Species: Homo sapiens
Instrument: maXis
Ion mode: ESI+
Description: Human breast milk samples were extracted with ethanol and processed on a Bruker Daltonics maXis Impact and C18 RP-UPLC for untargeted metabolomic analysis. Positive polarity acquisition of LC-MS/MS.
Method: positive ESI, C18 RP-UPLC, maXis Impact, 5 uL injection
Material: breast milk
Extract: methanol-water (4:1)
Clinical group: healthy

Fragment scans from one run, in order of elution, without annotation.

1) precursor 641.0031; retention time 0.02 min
top [> 60 %] | 602.0282
high [25–60 %] | 318.9917 578.9120 481.9681 244.8768
mid [5–25 %] | 232.9705 403.1638 562.9891

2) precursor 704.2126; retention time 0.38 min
top [> 60 %] | 365.1051
high [25–60 %] | 362.0963
mid [5–25 %] | 163.0599 366.1093
low [≤ 5 %] | 353.0912 325.1123 145.0493 272.0653 281.0702 363.0978 343.1234 263.0591 344.0838

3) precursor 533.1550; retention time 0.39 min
top [> 60 %] | 362.0977
high [25–60 %] | 272.0648 191.0390 353.0922 200.0444 263.0602 281.0699
mid [5–25 %] | 182.0332 344.0853 321.0490 261.0302 279.0386 381.0689 363.1039 251.0603 209.0471
low [≤ 5 %] | 354.0916 273.0665 363.0603 332.0861 242.0543 293.0751

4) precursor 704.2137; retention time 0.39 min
top [> 60 %] | 365.1052
high [25–60 %] | 362.0969
mid [5–25 %] | 163.0602 366.1090 353.0920
low [≤ 5 %] | 325.1125 145.0491 272.0646 363.0996 281.0695 343.1244 127.0393 263.0624

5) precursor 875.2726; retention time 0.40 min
top [> 60 %] | 362.0966
mid [5–25 %] | 533.1538 363.0988
low [≤ 5 %] | 533.6583 353.0905 534.1562 364.0932 272.0634 281.0702

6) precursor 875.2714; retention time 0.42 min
top [> 60 %] | 362.0967
mid [5–25 %] | 533.1554 363.0989
low [≤ 5 %] | 353.0896 533.6547 364.0926 281.0714 534.1559 272.0721 534.6611

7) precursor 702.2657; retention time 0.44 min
top [> 60 %] | 362.0966
high [25–60 %] | 163.0596
mid [5–25 %] | 145.0494 353.0929 325.1129 365.1057 272.0660 281.0705 343.1232 363.0981 127.0389
low [≤ 5 %] | 263.0604 344.0876 200.0426 321.0477 326.1167 85.0297 164.0637 97.0289 533.1532 91.0389 182.0348

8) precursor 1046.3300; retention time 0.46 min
top [> 60 %] | 362.0969
high [25–60 %] | 533.1539
mid [5–25 %] | 533.6548 365.1063 363.0994 534.1552 325.1111
low [≤ 5 %] | 163.0582 343.1236 535.1537 364.0960 702.2399 366.1090 704.2178 534.6681 353.0894

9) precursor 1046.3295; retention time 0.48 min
top [> 60 %] | 362.0967
high [25–60 %] | 533.1531
mid [5–25 %] | 533.6578 365.1044 363.1006 163.0601
low [≤ 5 %] | 534.1559 325.1129 702.2321 366.1352 204.0838 534.6522 364.0909 145.0507 702.7289 344.1226

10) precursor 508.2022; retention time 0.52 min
top [> 60 %] | 120.0807 166.0856
mid [5–25 %] | 121.0834 365.1060 149.0598 131.0507
low [≤ 5 %] | 167.0888 103.0512 168.0647 204.0873 163.0588 138.0546 85.0305 145.0513 107.0487 366.1114 200.0424 170.9925 145.0838 104.0622 144.0602 93.0733

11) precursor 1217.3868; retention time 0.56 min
top [> 60 %] | 362.0954 533.1541
high [25–60 %] | 533.6563
mid [5–25 %] | 704.7109 876.2875 877.2964 534.1574 204.0875 365.1036 360.1462 366.1404 702.7375 363.0984 704.2184 705.2231 325.1095
low [≤ 5 %] | 168.0655 343.1180 535.1709 702.2393 163.0595 512.1988

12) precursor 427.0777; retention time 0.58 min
top [> 60 %] | 279.0374
high [25–60 %] | 261.0263 189.0065
mid [5–25 %] | 219.0163 213.0050 185.0110 201.0083 297.0472 177.0060 195.0162 158.9985 321.0471 170.9962 194.9965 362.1040 135.0665 183.0471 100.9698 190.0156 365.1003 144.0268 244.0701

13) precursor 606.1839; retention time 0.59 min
top [> 60 %] | 362.0968
mid [5–25 %] | 353.0905 264.0653 272.0642 263.0630 321.0504 435.1210 279.0361 329.0526 182.0309 303.0457 354.1157 261.0311 525.9731 363.0932 138.0544 251.0576 345.0934 365.1104 423.0725
low [≤ 5 %] | 436.1235 261.0800

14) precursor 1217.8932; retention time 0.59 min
top [> 60 %] | 533.1545 362.0944
high [25–60 %] | 533.6553
mid [5–25 %] | 365.1089 366.1334 876.2889 534.1542 363.1020 163.0602 535.1457 204.0845 343.1204 360.1546 704.7084 325.1117
low [≤ 5 %] | 704.2130 534.6566 168.0645 344.1349 364.0951 381.0818 877.2864

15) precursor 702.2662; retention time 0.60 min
top [> 60 %] | 362.0960
high [25–60 %] | 163.0601
mid [5–25 %] | 145.0486 325.1118 353.0898 365.1046 272.0649 281.0704 363.0994
low [≤ 5 %] | 263.0608 164.0643 343.1267 344.0851 127.0390 326.1180 332.0858 200.0435 91.0382 181.0713 85.0301 182.0381 321.0508

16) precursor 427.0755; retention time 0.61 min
top [> 60 %] | 279.0396 261.0279
high [25–60 %] | 170.9953 189.0054
mid [5–25 %] | 185.0128 219.0193 177.0060 201.0051 182.9913 280.0519 237.0267 194.9940 91.0379 190.0175 207.0192 203.0196 161.0165 182.0364 221.0407 121.1006 124.9910 212.0420

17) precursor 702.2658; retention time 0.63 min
top [> 60 %] | 362.0963
high [25–60 %] | 163.0598
mid [5–25 %] | 353.0923 365.1028 325.1137 145.0493 363.0965
low [≤ 5 %] | 343.1197 272.0642 164.0616 91.0388 344.0858 326.1183 321.0448 281.0819 200.0446 191.0362 533.1489 354.0995 251.0564 357.2081 173.0301

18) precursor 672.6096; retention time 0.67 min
top [> 60 %] | 362.0956
high [25–60 %] | 353.0915 272.0653 281.0681 279.0376
mid [5–25 %] | 191.0368 200.0370 622.0325 182.0322 263.0619 364.1043 321.0874 363.0528 321.0556 302.0667 233.0464 291.0424 204.0885 323.0591 124.9965 251.0591 152.0207

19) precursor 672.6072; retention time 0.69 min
top [> 60 %] | 362.0959
high [25–60 %] | 272.0644 353.0938 200.0447 191.0370
mid [5–25 %] | 281.0693 261.0247 263.0592 279.0400 182.0349 364.0905 344.0850 540.0049 332.0867 622.0206 321.0494 417.9968 363.1020 191.1000 468.0760 97.0336 239.0454

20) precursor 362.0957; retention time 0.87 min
top [> 60 %] | 279.0376 261.0302 145.0519 305.0862
high [25–60 %] | 127.0433 200.0415 347.1011 143.0180 97.0771 249.0262 97.0302 183.0305 203.0537 105.0325 128.0214 234.9046 159.0290 176.0294 158.9917 303.0366 355.9561 227.0157

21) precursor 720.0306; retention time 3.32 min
top [> 60 %] | 183.1481
high [25–60 %] | 693.7944 211.1411 576.2584 86.0999 692.3702 634.3611 591.2715 382.2542 175.1168 622.0299
mid [5–25 %] | 255.1078 694.3064 157.1098 102.0530 477.2190 349.6808 574.2341 550.0024 588.3464 410.7806 129.1043

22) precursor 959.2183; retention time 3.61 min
top [> 60 %] | 286.1754
high [25–60 %] | 211.1431 183.1495
mid [5–25 %] | 287.1789 189.1224 385.2470 288.1806
low [≤ 5 %] | 830.3929 143.1181 858.9061 859.1651 84.0395 513.7649 858.6577 729.3602 858.3976 289.1170 212.1517 87.0981 551.8719 732.0034 844.1748

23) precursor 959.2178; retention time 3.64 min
top [> 60 %] | 286.1767
mid [5–25 %] | 183.1499 211.1447 287.1779 385.2393 858.9120 189.1232
low [≤ 5 %] | 288.1845 858.6324 171.1110 729.3605 859.1625 956.4371 859.4004 763.1013 880.4767 754.3210 814.6177 628.6507 284.1609 762.8381 681.2369

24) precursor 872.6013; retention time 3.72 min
top [> 60 %] | 286.1758
high [25–60 %] | 157.1321 211.1427
mid [5–25 %] | 183.1492 244.0926 185.1272 287.1789 428.2118 189.1237 184.1523 129.1033
low [≤ 5 %] | 270.1477 521.7785 385.2482 313.1900 227.0707 185.1578 622.0387 213.1482 86.0984 507.7990 664.8427

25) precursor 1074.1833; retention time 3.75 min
top [> 60 %] | 286.1765
mid [5–25 %] | 287.1799 183.1459 211.1439 385.2402 980.1367 244.0898 979.4582 896.0535 184.1520 979.1201 581.3983 839.8511 978.8090 797.5732 909.0895 133.0613 622.0163 535.2565 286.2638 939.7679 939.8250

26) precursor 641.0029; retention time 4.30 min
top [> 60 %] | 602.0253
high [25–60 %] | 582.0270
mid [5–25 %] | 415.2828 343.8945 486.4326 440.3680 562.0047 281.0651 451.9373 514.8660 185.0488 475.9978 254.9527 350.1307 213.0307 419.0419 375.2393 500.4291 227.1031 279.0033 619.2824 445.8349

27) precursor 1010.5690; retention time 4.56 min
top [> 60 %] | 325.1881 396.2229 169.1338 197.1278 280.1669 509.3094 211.1432 572.3334 862.4755 205.1201
high [25–60 %] | 298.1754 622.3906 572.8327 282.1821 448.2321 415.2530 691.3483 230.1131 426.2377 408.2285 183.1475 252.1071

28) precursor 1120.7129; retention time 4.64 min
top [> 60 %] | 226.1185
high [25–60 %] | 183.1497 367.2348 410.2355 211.1419 437.2163 473.2381 917.5054 1038.5627 340.1637 318.1428 233.1287 261.1220 136.0739 453.2466 578.2988 1037.5464 776.4605 268.1674 480.3209 217.1341
mid [5–25 %] | 465.2138

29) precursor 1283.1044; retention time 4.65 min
top [> 60 %] | 1136.0988 566.3294 1136.6099 226.1150 268.1657
high [25–60 %] | 1135.6171 340.1623 578.2986 1137.1104 183.1478 410.2386 453.2462 473.2365 480.3154 245.1280 169.0964 367.2338 437.2155 411.2311 1037.5541 465.2168 240.1717

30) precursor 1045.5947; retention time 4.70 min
top [> 60 %] | 226.1172
high [25–60 %] | 211.1455 268.1678 183.1493 367.2313 282.1825 473.2419 566.3326 198.1256 340.1585 136.0730
mid [5–25 %] | 453.2430 410.2389 480.3234 261.1233 578.3325 671.3972 1037.5397 227.1216 459.2255 200.0999 245.1327

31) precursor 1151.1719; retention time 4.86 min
top [> 60 %] | 226.1191
high [25–60 %] | 410.2416 211.1456 183.1492 367.2361 473.2394 169.0968 584.3098 268.1657 244.1670 245.1298 340.1641 889.5525 942.4923 453.2428 217.1313 261.1239
mid [5–25 %] | 578.2994 683.3771 776.4741 318.1451 282.1804

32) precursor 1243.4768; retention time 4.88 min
top [> 60 %] | 226.1184 268.1651 410.2389 437.2182 566.3265 473.2416 211.1429
high [25–60 %] | 1167.6066 584.3090 318.1450 465.2077 183.1491 367.2326 244.1647 340.1624 233.1296 453.2503 942.4966 169.0977 578.3029 776.4664 975.5532

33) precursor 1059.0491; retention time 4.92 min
top [> 60 %] | 226.1191 183.1495
high [25–60 %] | 211.1430 129.1019 436.2524 323.1703 511.2872 697.3689 598.3015 226.1519 327.1707 946.5344 354.1745
mid [5–25 %] | 862.4741 729.4121 624.3693 339.2025 507.2220 315.1649 470.2414 110.0720 309.1524

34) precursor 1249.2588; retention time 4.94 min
top [> 60 %] | 226.1178
high [25–60 %] | 183.1481 436.2526 211.1441 598.3003 470.2442 323.1725 946.5323 624.3742 511.2923
mid [5–25 %] | 408.2599 257.1213 1143.6669 1059.6260 339.2022 453.2402 512.2879 327.1651 205.1172 354.1812 342.1828 325.1828

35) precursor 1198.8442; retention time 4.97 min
top [> 60 %] | 226.1192
high [25–60 %] | 211.1440 687.3832 436.2554 687.8820 183.1475 511.2818 624.3793 323.1713
mid [5–25 %] | 1059.6169 598.3029 198.1252 453.2454 245.1279 354.1732 327.1685 640.3723 688.3802 227.1216 268.1652 136.0777 834.4979

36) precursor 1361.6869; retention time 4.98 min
top [> 60 %] | 226.1188
high [25–60 %] | 211.1446 436.2556 183.1483 410.2386 323.1689 624.3688 1143.6486 566.3226 268.1666
mid [5–25 %] | 598.3036 327.1676 480.3175 473.2372 511.2820 572.8363 169.0976 408.2625 453.2500 354.1753 340.1849 367.2361

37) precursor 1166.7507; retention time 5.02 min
top [> 60 %] | 226.1190
high [25–60 %] | 436.2543 183.1484 211.1432 640.3782 598.3030 1016.0741 511.2883 624.3716 323.1712 1059.6180
mid [5–25 %] | 640.8823 198.1246 1143.6558 327.1656 1015.8254 339.2021 470.2418 955.5397 226.1552 893.4899 893.9857

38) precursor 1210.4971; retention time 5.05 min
top [> 60 %] | 226.1186
high [25–60 %] | 183.1495 211.1443 436.2584 323.1703
mid [5–25 %] | 268.1668 217.1338 453.2455 410.2364 110.0697 598.3002 1143.6445 339.1989 169.1315 340.1611 282.1774 198.1268 624.3698 1144.6421 511.2868 367.2298 327.1651

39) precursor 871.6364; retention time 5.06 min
top [> 60 %] | 226.1195
high [25–60 %] | 183.1481 211.1441 198.1263
mid [5–25 %] | 340.1623 136.0751 268.1647 323.1715 169.1334 473.2412 309.1527 436.2527 453.2434 282.1808 217.1332 227.1188 354.1776 410.2375 129.1004 197.1283 598.3058 226.1536

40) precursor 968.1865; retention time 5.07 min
top [> 60 %] | 226.1187
high [25–60 %] | 183.1492 211.1438 198.1238
mid [5–25 %] | 226.1536 340.1757 136.0768 323.1742 197.1291 115.0867 354.1787 507.2190 227.1208 120.0831 169.1319 453.2474 324.2290 624.3688 511.2795 410.2453 436.2523 473.2426

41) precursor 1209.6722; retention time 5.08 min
top [> 60 %] | 226.1184
high [25–60 %] | 183.1483 211.1420 268.1628 367.2340 198.1252 323.1719 436.2544 624.3707 511.2899 169.0957 410.2392
mid [5–25 %] | 1059.6187 226.1560 217.1341 340.1625 408.2601 1143.6389 227.1156 453.2450 473.2422 260.1086

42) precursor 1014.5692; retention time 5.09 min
top [> 60 %] | 226.1188
high [25–60 %] | 323.1714 211.1430 183.1493
mid [5–25 %] | 436.2536 354.1787 198.1273 227.1235 598.2968 324.2269 511.2912 470.2390 339.2037 226.1519 396.2262 197.1299 110.0716 453.2471 129.1009 217.1338 697.3688 233.1279

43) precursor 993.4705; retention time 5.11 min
top [> 60 %] | 226.1178 183.1487
high [25–60 %] | 211.1431 198.1231
mid [5–25 %] | 226.1544 339.2042 436.2552 354.1786 410.2432 323.1712 507.2228 245.1314 624.3734 325.1881 327.1675 217.1344 233.1262 169.1322 197.1302 268.1649 136.0751 340.1635

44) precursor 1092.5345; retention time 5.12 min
top [> 60 %] | 226.1191
high [25–60 %] | 211.1449 183.1488 323.1696
mid [5–25 %] | 410.2409 624.3655 268.1687 340.1675 436.2492 226.1579 367.2333 453.2457 356.1878 169.0962 261.1191 354.1786 511.2820 282.1751 480.3168 260.1016 169.1318 245.1250

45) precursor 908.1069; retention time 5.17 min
top [> 60 %] | 226.1182
high [25–60 %] | 183.1514 211.1432 453.2480
mid [5–25 %] | 578.2963 367.2331 507.2216 436.2537 101.0719 226.1539 318.1406 233.1262 198.1250 473.2405 227.1021 136.0741 354.1736 169.1373 624.3718 309.1587 697.3694 86.0955

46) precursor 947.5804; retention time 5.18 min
top [> 60 %] | 226.1190 183.1494
high [25–60 %] | 211.1452 110.0713 453.2479 169.0940 227.1163 198.1251 217.1341
mid [5–25 %] | 136.0734 226.1578 436.2531 200.1405 169.1324 325.2212 324.2295 327.1665 233.1303 339.2068 129.1018 507.2233 340.1691

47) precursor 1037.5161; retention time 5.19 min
top [> 60 %] | 226.1189
high [25–60 %] | 183.1481 211.1429 436.2531
mid [5–25 %] | 198.1233 136.0748 470.2365 233.1305 115.0846 698.3491 226.1519 419.2282 324.2262 356.1821 453.2460 598.2991 776.5027 323.1721 437.2550 227.1206 110.0721 566.3295

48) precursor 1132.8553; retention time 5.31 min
top [> 60 %] | 226.1182
high [25–60 %] | 211.1450 183.1524 436.2564 169.0958
mid [5–25 %] | 268.1641 367.2383 511.2899 685.3723 245.1278 354.1796 507.2208 339.1979 426.2260 621.3353 598.2877 776.4530 169.1310 697.3832 683.3845 282.1780 452.2107

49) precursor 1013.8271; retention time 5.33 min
top [> 60 %] | 226.1178
high [25–60 %] | 211.1430 183.1472 198.1229 268.1647 282.1801
mid [5–25 %] | 354.1748 115.0876 227.1212 136.0752 474.2455 624.3700 511.2845 325.1866 862.4819 473.2398 212.1519 436.2525 324.1745 677.3862 233.1238 243.1420

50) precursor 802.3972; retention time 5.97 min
top [> 60 %] | 337.2756
high [25–60 %] | 556.3005 338.2737 152.0684
mid [5–25 %] | 557.3084 604.3206 538.2930 586.3068 350.1480 106.0650 539.2746 294.0742 521.3137 220.0418 250.0462 134.0607 478.2895 622.0356 784.3798 153.0753 206.1080 400.8708

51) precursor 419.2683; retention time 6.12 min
top [> 60 %] | 265.1319
high [25–60 %] | 247.1216
mid [5–25 %] | 229.1109 211.0987 283.1382 419.2736
low [≤ 5 %] | 266.1416 248.1318 267.1543 193.9143 231.1239 267.1960 371.2405 266.2365 390.2388 247.3126 356.8394 230.8839 213.0294 377.1204 234.0652 215.0900

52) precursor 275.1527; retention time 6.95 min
top [> 60 %] | 275.1534
high [25–60 %] | 257.1434
mid [5–25 %] | 239.1316
low [≤ 5 %] | 258.1462 240.1408 223.1611 193.0744 261.1312 157.0554 254.0639 163.0273 184.0498 243.1217 107.0880 187.0676 198.0840 203.0629 133.0204 273.1661 231.0858 247.0811 215.1109

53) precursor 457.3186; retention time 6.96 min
top [> 60 %] | 275.1527
high [25–60 %] | 293.1643
mid [5–25 %] | 257.1418 239.1309 276.1563 294.1646
low [≤ 5 %] | 240.1353 277.1807 258.1437 259.1678 311.1694 295.1649 239.1621 128.9872 312.1771 115.0759

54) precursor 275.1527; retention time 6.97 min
top [> 60 %] | 275.1531
high [25–60 %] | 257.1415 239.1327
low [≤ 5 %] | 149.0236 84.9605 115.0036 241.1149 260.1777 258.1486 133.0701 133.0224 132.9976 231.0869 214.0782 273.1286 128.9863 127.9810 146.9938 259.7296 159.0818 97.9667 175.0307

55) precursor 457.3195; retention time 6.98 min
top [> 60 %] | 275.1530
high [25–60 %] | 293.1627
mid [5–25 %] | 257.1425 239.1293 276.1606 311.1732
low [≤ 5 %] | 277.1924 294.1602 298.1691 258.1475 277.1548 367.2019 240.1378 151.0189 329.1404 281.0393 197.0453 220.0470 226.0313 177.0568 338.1718 418.9121

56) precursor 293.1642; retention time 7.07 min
top [> 60 %] | 275.1530
high [25–60 %] | 257.1395 239.1345
mid [5–25 %] | 293.1641 276.1564 97.9822 291.1924 258.1490 203.1481 151.1521 231.0896
low [≤ 5 %] | 133.0647 258.9521 195.0305 146.9993

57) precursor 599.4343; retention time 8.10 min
top [> 60 %] | 337.2047
high [25–60 %] | 319.1950
mid [5–25 %] | 338.2072 355.2132 320.2009
low [≤ 5 %] | 356.2159 339.2075 321.2248 339.2371 321.1967 357.2592 360.2285 395.2030 343.2007 297.0619

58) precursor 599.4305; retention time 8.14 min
top [> 60 %] | 337.2052
high [25–60 %] | 319.1938 355.2137 338.2090
mid [5–25 %] | 320.1984 339.2034 506.3557
low [≤ 5 %] | 335.6548 397.0174 400.1209 318.0941 194.1189 401.2036 493.9979 341.2049 536.7733 447.2984 439.1266 147.1248 442.0812

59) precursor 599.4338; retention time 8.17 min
top [> 60 %] | 337.2056
high [25–60 %] | 319.1939
mid [5–25 %] | 355.2130 338.2090 356.2190 320.2014
low [≤ 5 %] | 339.1999 337.2719 339.2559 503.1993 187.9387 492.9662 507.4213 335.1674 259.0324 341.2978 112.9591 320.2446 321.2240 352.6788 242.9888 399.2366

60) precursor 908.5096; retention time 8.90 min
top [> 60 %] | 305.9806
mid [5–25 %] | 908.5198 306.9759 307.9882 104.1099 267.0852
low [≤ 5 %] | 365.1833 303.9819 205.0229 337.0972 81.0682 277.0515 184.0775 604.1100 606.6216 513.2307 286.9840 235.0666 559.2363 626.2731 819.3810 725.8705

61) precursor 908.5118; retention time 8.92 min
top [> 60 %] | 305.9816
high [25–60 %] | 908.5114
mid [5–25 %] | 283.0194 306.9859 630.2873 270.0068 307.9909 627.5591
low [≤ 5 %] | 320.0393 615.1689 283.9988 601.5262 529.1979 102.0910 247.9070 507.1127 476.1716 519.4110 545.0978 119.0181 712.3426 286.9874

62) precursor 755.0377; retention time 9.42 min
top [> 60 %] | 184.0740 621.4153
high [25–60 %] | 389.2505 505.3389 737.5023 447.2971 679.4566 365.3111
mid [5–25 %] | 117.0907 367.3180 546.4011 164.0074 534.3671 563.3978 364.2559 619.3923 429.2847 736.4885 115.0864 349.2530 668.4865 440.3409

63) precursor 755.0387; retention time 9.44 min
top [> 60 %] | 505.3303 184.0722 365.3017 563.3839
high [25–60 %] | 503.3298 737.4897 117.0889 447.3014 709.5139 392.2923 679.4775 99.0779 506.3342 313.2031 564.3782 95.0878 389.2619 448.3050 305.3205 331.2285 617.4571 621.4129
